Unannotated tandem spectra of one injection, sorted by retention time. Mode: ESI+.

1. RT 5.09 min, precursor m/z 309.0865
69.030 6
118.067 3
119.049 12
127.039 4
146.057 3
146.097 3
147.044 100
148.046 11

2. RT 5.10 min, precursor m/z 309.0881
69.034 8
91.050 6
119.049 12
120.057 3
127.036 6
136.071 3
146.058 10
147.045 100
148.050 9
188.073 4

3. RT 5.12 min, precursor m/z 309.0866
69.032 12
70.043 4
85.031 2
91.053 6
118.065 2
119.052 12
127.037 7
144.078 3
146.055 5
147.045 100
148.048 14

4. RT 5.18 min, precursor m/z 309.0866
69.034 6
91.054 4
119.049 11
120.056 2
127.038 4
147.043 100
148.048 11

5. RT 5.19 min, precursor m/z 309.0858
69.034 9
91.053 3
119.049 12
127.038 4
147.044 100
148.048 12
165.058 2

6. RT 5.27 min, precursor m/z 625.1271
163.040 16
285.032 9
286.026 7
287.054 100
288.056 16
289.149 5
317.065 17
339.127 6
463.086 24
464.091 10
472.253 7
479.124 7

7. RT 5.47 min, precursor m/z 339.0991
69.035 14
117.037 6
123.082 5
127.039 6
145.029 29
146.032 4
177.055 100
178.057 11
223.137 5

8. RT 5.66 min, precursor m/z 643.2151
71.050 2
85.027 7
129.054 9
130.059 3
147.065 11
163.039 100
164.043 12
165.046 2
181.044 2
273.082 3
291.090 3
309.097 7
310.108 2
325.092 79
326.092 12
327.098 5
471.147 6

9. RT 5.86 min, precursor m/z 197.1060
67.052 8
77.036 6
79.054 12
81.069 8
85.066 7
91.055 49
92.059 14
93.071 31
95.047 13
95.084 6
105.069 67
107.085 63
108.137 6
109.065 12
109.106 6
118.077 7
119.049 9
119.079 6
123.077 5
123.114 13
124.082 8
133.060 7
133.102 100
134.102 14
135.119 14
137.093 10
161.098 28
179.105 8

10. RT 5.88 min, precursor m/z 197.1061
67.054 6
69.033 5
77.039 7
79.057 10
81.068 7
91.055 38
93.069 29
95.050 11
105.069 60
106.073 12
107.084 74
108.089 8
109.062 9
109.104 15
117.065 10
118.087 6
119.049 6
119.087 8
120.091 5
123.116 8
128.127 6
131.086 12
133.103 100
135.080 8
135.118 22
146.071 8
161.093 23
179.107 45

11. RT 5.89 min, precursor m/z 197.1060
67.055 5
69.035 4
77.039 11
79.053 10
81.072 7
91.054 37
92.058 8
93.070 25
95.048 12
103.061 4
104.059 4
105.034 4
105.069 55
106.073 12
107.087 53
108.090 4
109.064 10
109.102 8
117.072 6
118.085 4
119.050 10
119.086 12
121.073 6
121.099 6
123.041 9
123.118 5
133.101 100
134.113 8
135.116 11
136.118 7
137.098 8
146.071 7
161.107 15
179.108 12

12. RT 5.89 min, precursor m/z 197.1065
67.053 5
77.040 6
79.054 14
81.069 18
85.067 4
91.056 29
92.059 5
93.070 28
94.077 5
95.051 15
105.070 62
107.088 57
108.090 6
109.063 15
109.097 9
111.072 4
118.074 6
119.050 10
119.086 19
120.095 7
121.076 6
131.094 5
133.100 100
134.109 8
135.081 5
135.119 21
137.101 5
146.067 4
146.100 4
161.094 17
179.107 23

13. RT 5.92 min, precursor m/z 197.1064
65.038 6
67.054 15
77.039 9
79.055 8
81.068 17
91.055 52
93.072 25
95.050 21
95.086 11
105.070 96
106.074 9
107.086 71
109.102 11
111.074 6
118.073 8
119.053 9
119.089 16
121.066 18
123.046 11
128.060 7
131.082 7
133.102 100
134.107 10
135.116 14
137.061 6
143.107 5
146.071 18
151.119 8
161.096 30
179.108 35

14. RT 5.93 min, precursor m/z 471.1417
71.048 31
85.028 40
97.028 3
103.037 3
129.053 23
147.065 8
163.038 100
164.043 11
165.049 2
181.051 3
325.091 13

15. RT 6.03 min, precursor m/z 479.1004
85.033 3
97.027 4
163.040 100
164.042 10
165.047 3
181.048 4
307.074 4
317.062 52
318.070 11
325.090 27
326.110 4

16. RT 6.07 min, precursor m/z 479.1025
85.027 3
97.035 2
135.067 3
163.039 100
164.041 17
165.064 4
181.051 4
190.055 2
302.060 2
307.106 3
317.067 94
318.070 11
320.064 3
325.099 13
326.096 4
335.840 3

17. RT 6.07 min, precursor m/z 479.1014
97.026 4
153.131 3
163.039 73
164.042 12
165.077 2
181.052 6
182.042 2
302.059 3
317.064 100
318.067 18
318.116 7
319.073 5
325.092 17
326.101 5

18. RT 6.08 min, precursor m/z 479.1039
79.050 3
163.038 64
164.043 10
181.042 4
259.083 3
287.054 4
308.084 3
317.066 100
318.068 24
319.070 5
325.091 23
326.095 5

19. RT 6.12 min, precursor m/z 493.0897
287.065 3
315.045 12
316.927 3
317.068 100
318.067 23
318.177 4
319.069 5
325.100 3
493.095 3

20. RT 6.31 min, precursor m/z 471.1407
71.052 8
85.027 15
99.059 4
129.056 6
135.042 3
137.062 3
137.126 3
139.140 3
147.076 3
148.070 3
163.039 100
164.042 20
177.068 3
307.082 4
309.155 4
325.096 7

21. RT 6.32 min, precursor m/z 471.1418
71.051 6
75.043 3
76.056 4
85.029 12
129.054 6
147.065 2
163.039 100
164.039 13
307.088 3
325.090 8
325.138 3
441.365 3

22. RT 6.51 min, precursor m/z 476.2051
69.033 12
73.031 13
85.030 11
87.046 13
97.027 22
109.042 7
115.040 42
127.042 9
133.050 100
134.051 9
137.060 7
145.050 7
149.091 6
150.077 12
162.092 7
163.041 15
164.043 6
165.093 18
207.099 6
243.100 5
294.118 6
317.067 6
325.065 7

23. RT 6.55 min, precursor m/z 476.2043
69.034 13
73.034 7
85.029 18
87.044 40
97.029 50
105.073 6
115.040 51
116.040 9
133.050 100
134.052 9
145.047 20
145.089 5
150.076 14
163.039 8
165.094 45
231.097 6
241.132 6
243.100 5
317.068 9
331.129 5

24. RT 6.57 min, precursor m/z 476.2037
69.035 11
73.029 7
85.028 16
87.043 47
91.040 5
97.028 37
98.032 5
115.039 93
116.038 7
127.039 17
133.050 100
134.050 17
135.053 6
137.062 7
145.051 17
150.077 15
162.082 8
163.042 25
163.084 6
165.092 39
166.104 9
181.099 5
193.075 7
225.146 6
243.100 6
259.086 6
309.108 7
313.155 6
317.078 19

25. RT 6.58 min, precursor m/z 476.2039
69.032 16
73.028 18
85.027 22
87.043 46
97.031 23
115.040 66
116.042 5
127.039 9
133.050 100
134.052 5
138.057 4
144.067 4
145.053 13
150.078 16
163.042 9
163.057 11
165.092 61
166.095 5
180.087 6
211.056 5
243.105 5
259.078 4
261.121 5
317.068 10
365.158 5

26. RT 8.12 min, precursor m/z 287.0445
135.054 45
153.019 100

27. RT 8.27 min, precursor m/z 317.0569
213.147 7
274.040 15
302.044 100
303.048 34

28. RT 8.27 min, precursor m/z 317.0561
168.006 5
274.057 10
302.040 100
303.045 31
303.123 6
304.069 5

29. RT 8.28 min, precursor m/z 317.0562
143.103 3
274.047 6
287.051 2
299.088 3
302.043 100
303.051 14
303.142 3
304.048 4

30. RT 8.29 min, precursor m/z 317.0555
168.004 2
168.072 2
274.061 3
302.043 100
303.045 13
304.045 5

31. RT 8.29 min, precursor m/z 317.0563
168.003 5
274.044 2
302.041 100
303.046 12
304.047 3

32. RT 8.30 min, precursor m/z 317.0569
168.008 4
302.041 100
303.048 17
304.045 3

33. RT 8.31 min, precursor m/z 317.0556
168.003 4
302.042 100
303.046 19
304.045 5

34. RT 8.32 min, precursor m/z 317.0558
168.008 4
302.042 100
303.045 17
304.048 4

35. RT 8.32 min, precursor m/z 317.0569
168.004 3
302.042 100
303.046 18

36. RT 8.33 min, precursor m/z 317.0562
168.004 3
302.042 100
303.043 17
304.050 3

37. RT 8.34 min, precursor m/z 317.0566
168.005 3
302.042 100
303.045 16
304.052 2

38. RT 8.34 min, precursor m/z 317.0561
168.004 4
302.041 100
303.047 16

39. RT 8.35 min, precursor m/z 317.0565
168.005 5
302.041 100
303.044 17
304.049 3

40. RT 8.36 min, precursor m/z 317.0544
168.003 3
302.042 100
303.047 16

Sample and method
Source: Eremophila denticulata
MS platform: micrOTOF-Q II
Study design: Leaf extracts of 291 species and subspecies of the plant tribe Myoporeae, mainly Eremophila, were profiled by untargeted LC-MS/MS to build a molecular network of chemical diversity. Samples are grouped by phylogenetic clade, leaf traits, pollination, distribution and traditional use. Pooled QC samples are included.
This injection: setting: southwestern temperate; phylogenetic clade: h14; material: leaf extract
Project: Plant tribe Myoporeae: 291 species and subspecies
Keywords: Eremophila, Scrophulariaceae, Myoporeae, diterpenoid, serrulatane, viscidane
